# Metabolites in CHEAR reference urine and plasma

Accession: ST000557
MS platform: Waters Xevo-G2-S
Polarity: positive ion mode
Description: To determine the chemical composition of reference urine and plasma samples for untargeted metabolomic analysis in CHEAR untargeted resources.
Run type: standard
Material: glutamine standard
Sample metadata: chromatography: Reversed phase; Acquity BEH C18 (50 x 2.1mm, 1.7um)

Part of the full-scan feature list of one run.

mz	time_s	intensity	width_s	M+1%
310.307	465	8.8e2	17	-
325.253	465	5.5e2	13	-
441.117	465	5.3e2	14	-
441.101	465	5.2e2	10	-
439.151	465	5.2e2	10	-
274.275	465	4.6e2	5	-
360.169	465	4.4e2	7	-
425.084	465	3.4e2	6	-
444.340	465	3.0e2	8	-
362.919	466	9.3e2	9	-
574.975	466	9.1e2	9	-
501.066	466	7.1e2	19	-
576.964	466	6.7e2	4	-
436.100	466	6.5e2	8	-
388.230	466	5.6e2	16	-
450.348	467	9.1e2	25	-
501.339	467	8.6e2	8	-
504.354	467	4.6e2	11	-
685.425	467	4.6e2	9	-
147.982	467	4.2e2	12	-
507.311	467	4.2e2	9	-
428.331	467	4.1e2	8	-
173.084	467	4.0e2	6	-
170.071	467	3.5e2	7	-
361.314	468	8.0e2	4	-
271.026	468	7.7e2	16	-
362.927	468	7.1e2	23	-
365.135	468	6.9e2	11	-
226.967	468	6.9e2	8	-
275.054	468	6.8e2	22	-
488.356	468	3.1e2	10	-
401.367	469	8.5e2	6	-
436.343	469	7.3e2	17	-
429.408	469	6.8e2	7	-
480.386	469	6.3e2	10	-
265.956	469	5.8e2	13	-
282.272	469	4.3e2	7	-
294.936	469	4.0e2	9	-
130.160	470	8.4e2	17	-
141.990	470	8.1e2	11	-
